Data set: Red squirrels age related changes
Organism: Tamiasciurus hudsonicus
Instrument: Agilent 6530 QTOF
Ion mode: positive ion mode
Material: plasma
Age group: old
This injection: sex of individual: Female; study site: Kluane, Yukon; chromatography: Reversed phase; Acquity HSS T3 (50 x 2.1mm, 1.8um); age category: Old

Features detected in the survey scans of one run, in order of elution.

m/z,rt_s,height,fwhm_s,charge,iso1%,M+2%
951.657,1371,6.4e3,4,1,57,29
142.991,1371,5.7e3,6,-,-,-
584.374,1371,4.7e3,2,-,-,-
289.173,1371,4.2e3,4,-,-,-
213.640,1371,3.4e3,5,-,-,-
484.845,1371,2.9e3,3,-,-,-
363.253,1371,1.3e4,5,1,28,-
496.342,1371,1.1e4,14,-,-,-
453.332,1371,4.6e3,3,-,-,-
297.658,1371,2.8e3,2,-,-,-
318.172,1371,2.8e3,2,-,-,-
612.914,1372,3.2e3,4,-,-,-
423.345,1372,5.4e3,3,-,-,-
349.278,1372,2.9e3,7,-,-,-
519.361,1373,1.6e4,3,-,-,-
678.470,1373,1.1e4,4,1,50,-
253.650,1373,7.2e3,3,-,-,-
274.674,1373,6.2e3,4,2,40,-
598.386,1373,4.9e3,4,-,-,-
345.211,1373,4.7e3,3,-,-,-
535.371,1373,4.2e3,3,-,-,-
402.794,1373,4.2e3,3,-,-,-
696.428,1373,3.8e3,6,-,-,-
573.413,1373,3.6e3,4,-,-,-
822.575,1373,3.0e3,5,-,-,-
680.617,1373,2.7e3,2,-,-,-
379.278,1373,1.5e4,3,1,30,-
491.338,1373,1.3e4,3,-,-,-
700.453,1373,1.3e4,3,1,46,-
393.219,1373,1.2e4,4,-,-,-
356.191,1373,1.1e4,5,1,28,-
844.566,1373,1.1e4,4,-,-,-
337.231,1373,9.5e3,3,-,-,-
301.211,1373,9.1e3,4,-,-,-
341.203,1373,9.1e3,4,1,29,-
467.207,1373,8.2e3,4,1,28,-
520.355,1373,7.7e3,2,-,-,-
363.184,1373,7.4e3,4,-,-,-
399.220,1373,6.9e3,3,-,-,-
845.584,1373,6.1e3,3,1,52,-
416.225,1373,5.7e3,4,-,-,-
852.541,1373,5.2e3,5,-,-,-
590.335,1373,5.2e3,2,-,-,-
626.452,1373,5.0e3,3,-,-,-
425.229,1373,4.9e3,3,-,-,-
837.551,1373,4.8e3,2,-,-,-
854.551,1373,4.6e3,10,-,-,-
495.358,1373,4.6e3,3,-,-,-
810.548,1373,4.5e3,5,1,49,-
406.182,1373,4.4e3,5,-,-,-
868.542,1373,3.8e3,6,-,-,-
613.426,1373,3.8e3,2,-,-,-
327.221,1373,3.6e3,4,-,-,-
543.352,1373,3.4e3,4,-,-,-
755.464,1373,3.1e3,2,-,-,-
381.771,1373,3.0e3,3,-,-,-
445.335,1373,3.0e3,4,-,-,-
631.432,1373,2.9e3,7,-,-,-
493.343,1373,2.8e3,9,-,-,-
479.357,1373,2.7e3,5,-,-,-
499.354,1373,2.7e3,3,-,-,-
894.565,1373,2.6e3,5,1,62,-
306.277,1374,1.6e4,3,-,-,-
523.360,1374,1.4e4,4,-,-,-
352.197,1374,1.1e4,5,-,-,-
168.615,1374,8.7e3,5,2,30,-
369.211,1374,8.5e3,5,-,-,-
353.245,1374,8.0e3,4,-,-,-
375.231,1374,7.8e3,2,-,-,-
393.291,1374,6.5e3,3,-,-,-
812.545,1374,5.3e3,2,-,-,-
370.218,1374,5.1e3,3,-,-,-
601.448,1374,4.8e3,3,-,-,-
722.450,1374,4.5e3,3,-,-,-
712.453,1374,3.9e3,4,1,61,77
616.411,1374,3.3e3,4,-,-,-
625.438,1374,3.0e3,4,-,-,-
912.555,1374,2.7e3,5,-,-,-
710.436,1374,2.7e3,2,-,-,-
501.346,1374,2.6e3,3,-,-,-
331.263,1374,1.5e4,3,1,26,-
447.283,1374,1.4e4,2,-,-,-
839.633,1374,1.2e4,2,-,-,-
599.394,1374,1.2e4,4,-,-,-
454.381,1374,7.3e3,2,-,-,-
859.575,1374,4.6e3,6,-,-,-
339.285,1374,4.3e3,6,-,-,-
783.549,1374,3.8e3,2,-,-,-
189.129,1374,3.1e3,4,-,-,-
462.293,1375,6.7e3,2,-,-,-
461.328,1375,3.6e3,6,-,-,-
505.359,1375,4.9e3,3,-,-,-
608.443,1375,2.6e3,3,-,-,-
516.346,1376,6.5e3,3,2,69,-
513.864,1376,3.2e3,2,-,-,-
979.479,1376,2.7e3,3,-,-,-
161.607,1377,9.2e3,2,-,-,-
57.071,1377,6.0e3,5,-,-,-
641.429,1377,5.6e3,4,2,54,-
182.122,1377,5.0e3,2,-,-,-
71.086,1377,4.0e3,5,-,-,-
536.401,1377,3.7e3,2,-,-,-
300.169,1377,3.5e3,7,-,-,-
85.101,1377,3.0e3,4,-,-,-
494.363,1377,3.0e3,3,-,-,-
563.265,1377,3.5e3,3,-,-,-
701.476,1377,2.8e3,3,-,-,-
888.587,1377,2.6e3,4,-,-,-
545.385,1378,1.7e4,6,-,-,-
561.385,1378,1.0e4,5,1,37,-
379.210,1378,8.8e3,5,-,-,-
858.576,1378,7.7e3,2,-,-,-
850.532,1378,7.1e3,4,1,54,87
549.383,1378,6.5e3,4,-,-,-
600.396,1378,6.1e3,6,-,-,-
606.443,1378,5.0e3,6,1,61,-
540.394,1378,4.4e3,3,-,-,-
631.463,1378,3.9e3,3,-,-,-
780.541,1378,3.8e3,4,-,-,-
619.445,1378,3.6e3,4,-,-,-
682.631,1378,3.4e3,3,-,-,-
346.260,1378,3.3e3,3,-,-,-
657.439,1378,3.2e3,6,1,59,-
860.563,1378,3.2e3,10,1,60,61
899.543,1378,3.0e3,8,1,63,-
518.325,1378,1.7e4,3,-,-,-
547.373,1378,1.6e4,3,1,21,-
467.208,1378,1.6e4,3,1,25,-
836.546,1378,1.3e4,3,1,51,-
317.249,1378,1.2e4,3,-,-,-
544.343,1378,1.1e4,3,-,-,-
383.309,1378,1.0e4,3,1,25,-
341.182,1378,9.8e3,4,1,25,23
367.219,1378,9.8e3,5,-,-,-
337.184,1378,8.4e3,4,1,28,-
614.436,1378,7.5e3,3,-,-,-
368.208,1378,7.3e3,5,-,-,-
384.206,1378,7.1e3,5,-,-,-
393.299,1378,7.0e3,7,-,-,-
542.327,1378,6.9e3,3,-,-,-
905.756,1378,6.8e3,13,1,63,-
625.446,1378,6.7e3,4,-,-,-
451.243,1378,6.7e3,3,-,-,-
551.366,1378,6.3e3,3,-,-,-
883.770,1378,6.3e3,13,1,60,31
769.478,1378,5.7e3,3,-,-,-
615.445,1378,5.7e3,2,-,-,-
519.347,1378,5.7e3,3,-,-,-
838.555,1378,5.6e3,3,1,50,-
507.367,1378,5.5e3,3,1,46,-
854.552,1378,5.2e3,4,1,55,-
856.566,1378,5.0e3,4,1,52,-
522.359,1378,5.0e3,13,-,-,-
806.557,1378,4.9e3,4,1,58,85
870.576,1378,4.6e3,6,1,62,68
265.252,1378,4.3e3,3,-,-,-
832.568,1378,4.1e3,7,1,52,-
305.243,1378,3.8e3,6,-,-,-
884.549,1378,3.8e3,11,1,52,-
560.389,1378,3.7e3,4,-,-,-
491.346,1378,3.5e3,4,-,-,-
887.595,1378,3.4e3,4,-,-,-
435.334,1378,3.3e3,4,-,-,-
395.315,1378,3.2e3,5,-,-,-
735.515,1378,3.2e3,3,-,-,-
634.464,1378,3.1e3,9,-,-,-
463.349,1378,3.1e3,4,-,-,-
442.250,1378,3.0e3,4,-,-,-
728.474,1378,2.8e3,3,-,-,-
665.448,1378,2.8e3,2,-,-,-
692.481,1378,2.7e3,8,-,-,-
267.268,1378,2.7e3,3,-,-,-
697.490,1378,2.7e3,3,-,-,-
635.449,1378,2.6e3,6,-,-,-
834.531,1379,1.6e4,3,1,51,-
625.587,1379,1.4e4,3,1,46,-
828.538,1379,1.2e4,3,1,53,-
337.268,1379,8.0e3,5,1,24,-
736.461,1379,7.9e3,3,1,58,-
427.338,1379,6.8e3,3,-,-,-
515.389,1379,6.0e3,3,-,-,-
432.196,1379,4.9e3,5,1,47,-
597.385,1379,4.7e3,19,1,43,-
878.563,1379,4.6e3,4,1,67,101
359.313,1379,4.4e3,2,-,-,-
452.343,1379,4.1e3,3,-,-,-
791.561,1379,4.1e3,8,-,-,-
894.558,1379,3.8e3,2,1,57,109
668.451,1379,3.7e3,4,-,-,-
923.659,1379,3.6e3,4,1,59,-
511.368,1379,3.4e3,2,-,-,-
341.301,1379,3.1e3,4,-,-,-
644.430,1379,3.0e3,4,-,-,-
687.490,1379,2.9e3,4,-,-,-
347.270,1379,2.7e3,3,-,-,-
669.459,1379,2.7e3,4,-,-,-
472.367,1379,2.7e3,2,-,-,-
485.358,1379,5.1e3,5,-,-,-
181.622,1379,4.7e3,5,-,-,-
436.808,1379,4.1e3,3,-,-,-
531.260,1379,3.3e3,12,-,-,-
876.544,1379,3.3e3,4,-,-,-
323.226,1379,3.2e3,4,-,-,-
642.378,1379,3.2e3,3,-,-,-
882.572,1379,3.1e3,6,-,-,-
437.320,1380,3.5e3,6,-,-,-
349.273,1380,6.8e3,6,-,-,-
295.678,1380,3.9e3,3,-,-,-
542.885,1380,3.4e3,4,-,-,-
293.248,1381,1.7e4,3,1,23,-
519.363,1381,7.8e3,3,-,-,-
315.231,1381,7.2e3,3,-,-,-
389.201,1381,5.3e3,5,-,-,-
545.867,1381,5.2e3,3,-,-,-
534.375,1381,4.8e3,6,-,-,-
459.341,1381,3.6e3,7,-,-,-
547.387,1381,4.9e3,4,-,-,-
166.101,1381,3.0e3,3,-,-,-
565.404,1382,4.3e3,7,1,47,-
659.457,1382,2.8e3,4,2,87,-
600.402,1382,9.4e3,3,1,43,-
670.456,1382,5.5e3,6,2,66,-
511.360,1382,3.8e3,4,-,-,-
536.372,1382,3.3e3,2,-,-,-
640.425,1382,3.1e3,4,2,53,-
213.640,1382,3.0e3,6,-,-,-
489.356,1383,1.4e4,3,1,32,-
407.314,1383,7.3e3,5,-,-,-
537.321,1383,7.2e3,3,-,-,-
672.434,1383,3.9e3,5,2,62,-
618.420,1383,3.4e3,3,2,55,-
411.236,1383,6.4e3,4,1,33,-
182.971,1383,6.3e3,12,-,-,-
499.314,1383,4.5e3,3,1,43,-
449.357,1383,4.0e3,2,-,-,-
650.925,1383,3.3e3,2,-,-,-
395.227,1383,3.3e3,4,-,-,-
414.758,1383,2.9e3,4,-,-,-
409.238,1384,1.5e4,3,-,-,-
606.401,1384,9.4e3,2,2,63,-
423.311,1384,8.6e3,3,1,34,-
628.411,1384,7.9e3,3,2,53,-
790.560,1384,7.6e3,5,-,-,-
309.211,1384,7.3e3,4,-,-,-
167.010,1384,4.9e3,9,-,-,-
483.347,1384,4.4e3,5,-,-,-
607.412,1384,3.8e3,3,-,-,-
603.916,1384,3.6e3,3,-,-,-
629.419,1384,3.4e3,6,-,-,-
625.928,1384,3.3e3,4,2,94,-
441.314,1384,2.9e3,5,-,-,-
596.903,1384,2.6e3,4,-,-,-
562.372,1384,1.1e4,3,2,57,-
358.309,1384,9.6e3,3,1,31,-
584.885,1384,7.1e3,3,-,-,-
581.904,1384,5.2e3,3,2,63,-
336.326,1384,4.6e3,3,-,-,-
559.891,1384,4.6e3,3,-,-,-
540.359,1385,1.1e4,3,2,59,-
517.376,1385,9.7e3,4,-,-,-
269.247,1385,8.7e3,3,-,-,-
563.393,1385,7.3e3,4,2,54,-
537.878,1385,4.7e3,3,2,86,-
154.101,1385,4.7e3,3,-,-,-
174.617,1385,4.4e3,3,-,-,-
174.116,1385,3.3e3,3,-,-,-
523.364,1385,2.9e3,8,-,-,-
512.423,1385,2.7e3,3,-,-,-
518.348,1385,1.2e4,4,2,44,-
496.336,1385,1.2e4,3,2,46,-
574.889,1385,7.7e3,4,1,16,-
571.908,1385,5.0e3,5,2,86,-
515.864,1385,4.6e3,3,2,63,-
788.547,1386,1.3e4,5,1,49,-
325.311,1386,1.0e4,3,-,-,-
810.531,1386,9.7e3,5,1,56,-
474.318,1386,8.3e3,3,2,51,-
671.576,1386,7.4e3,3,1,45,-
342.337,1386,4.3e3,3,-,-,-
493.851,1386,3.8e3,3,-,-,-
487.375,1386,3.7e3,3,-,-,-
471.837,1386,3.4e3,3,2,70,-
452.304,1386,6.7e3,3,2,41,-
693.461,1386,5.2e3,3,1,46,-
699.476,1386,5.0e3,5,2,69,-
370.366,1386,4.5e3,2,-,-,-
838.571,1386,4.3e3,3,-,-,-
499.345,1386,4.1e3,3,-,-,-
430.290,1386,3.9e3,2,-,-,-
453.318,1386,3.0e3,5,-,-,-
688.502,1386,2.8e3,7,-,-,-
665.460,1386,2.7e3,9,-,-,-
817.589,1386,2.6e3,9,-,-,-
494.358,1387,4.2e3,5,-,-,-
379.296,1387,4.0e3,3,-,-,-
793.565,1387,3.7e3,3,-,-,-
439.326,1387,3.6e3,3,-,-,-
837.587,1387,3.3e3,3,-,-,-
705.510,1387,4.0e3,3,1,48,-
749.540,1387,3.9e3,3,1,61,-
144.968,1387,3.1e3,9,-,-,-
661.488,1388,4.3e3,3,1,44,-
816.577,1388,3.8e3,9,-,-,-
311.236,1388,3.4e3,3,-,-,-
647.438,1388,2.9e3,4,-,-,-
841.585,1388,2.6e3,6,-,-,-
74.097,1388,1.6e4,3,-,-,-
191.108,1388,1.5e4,3,2,24,-
149.023,1388,1.2e4,3,-,-,-
493.211,1388,9.9e3,3,1,29,40
464.374,1388,9.3e3,3,1,42,-
113.132,1388,6.3e3,3,-,-,-
518.234,1388,6.0e3,3,-,-,-
279.159,1388,5.2e3,3,-,-,-
422.326,1388,4.7e3,3,-,-,-
573.434,1388,4.5e3,3,-,-,-
617.457,1388,4.5e3,4,1,44,-
891.633,1388,3.5e3,2,-,-,-
235.632,1388,2.9e3,3,-,-,-
614.406,1388,2.7e3,7,-,-,-
71.086,1389,7.1e3,4,-,-,-
566.417,1389,6.2e3,4,-,-,-
529.407,1389,4.7e3,3,-,-,-
502.360,1389,4.7e3,6,-,-,-
573.427,1389,4.5e3,4,-,-,-
625.423,1389,4.4e3,4,1,43,-
256.146,1389,4.1e3,3,-,-,-
358.132,1389,2.8e3,3,-,-,-
475.238,1389,5.8e3,4,-,-,-
479.371,1389,5.1e3,6,-,-,-
485.377,1389,5.0e3,2,-,-,-
57.070,1389,4.7e3,5,-,-,-
600.925,1389,4.5e3,5,-,-,-
604.419,1389,4.0e3,9,-,-,-
592.916,1389,3.1e3,5,-,-,-
426.759,1389,2.7e3,5,-,-,-
416.374,1390,1.7e4,3,1,30,-
603.407,1390,1.1e4,4,2,61,-
814.559,1390,8.0e3,10,-,-,-
259.191,1390,7.4e3,3,-,-,-
473.242,1390,7.4e3,3,-,-,-
402.357,1390,5.4e3,3,-,-,-
225.649,1390,4.0e3,2,-,-,-
388.343,1390,3.3e3,2,-,-,-
377.318,1390,3.3e3,7,-,-,-
396.302,1390,2.9e3,4,-,-,-
241.180,1390,2.8e3,3,-,-,-
567.376,1390,1.2e4,4,-,-,-
364.265,1390,8.4e3,2,2,57,-
498.269,1390,4.4e3,4,-,-,-
129.054,1390,4.2e3,3,-,-,-
728.496,1390,3.8e3,6,2,81,-
363.288,1390,3.1e3,5,-,-,-
249.184,1390,2.8e3,3,-,-,-
235.169,1391,4.2e3,3,-,-,-
513.327,1391,7.0e3,3,-,-,-
836.559,1391,3.4e3,3,-,-,-
440.373,1392,1.7e4,3,1,33,-
326.236,1392,1.3e4,3,2,52,-
468.401,1392,6.4e3,3,-,-,-
401.341,1392,6.1e3,4,-,-,-
424.339,1392,5.7e3,2,-,-,-
538.421,1392,6.1e3,3,-,-,-
245.226,1393,5.8e3,3,-,-,-
580.433,1393,4.8e3,4,1,48,-
385.344,1393,4.2e3,2,-,-,-
369.349,1393,3.6e3,26,-,-,-
169.108,1393,2.8e3,4,-,-,-
367.331,1393,8.3e3,2,1,30,-
643.287,1393,2.9e3,20,-,-,-
520.344,1393,2.7e3,6,-,-,-
272.947,1393,2.7e3,6,-,-,-
802.559,1393,2.6e3,4,-,-,-
309.245,1394,9.4e3,3,2,43,-
513.356,1394,6.5e3,3,-,-,-
627.398,1394,3.6e3,5,-,-,-
815.567,1394,3.3e3,4,-,-,-
859.553,1394,2.6e3,18,-,-,-
501.356,1394,1.2e4,4,-,-,-
421.258,1394,9.3e3,3,-,-,-
380.228,1394,8.8e3,5,-,-,-
679.543,1394,7.3e3,3,-,-,-
856.569,1394,6.8e3,4,1,57,-
334.308,1394,4.6e3,3,-,-,-
824.549,1394,4.3e3,3,1,51,41
878.558,1394,3.8e3,4,-,-,-
375.295,1394,3.2e3,4,-,-,-
617.478,1394,2.8e3,5,1,52,-
633.442,1394,2.7e3,4,-,-,-
673.492,1394,2.6e3,3,-,-,-
607.497,1395,1.6e4,3,1,40,-
836.544,1395,1.2e4,3,-,-,-
182.630,1395,1.0e4,4,2,27,-
812.545,1395,8.8e3,4,1,50,-
369.233,1395,7.2e3,4,1,34,-
467.208,1395,6.5e3,3,-,-,-
434.213,1395,6.4e3,3,-,-,-
444.257,1395,6.4e3,4,-,-,-
329.243,1395,6.2e3,4,1,26,-
366.229,1395,5.8e3,4,-,-,-
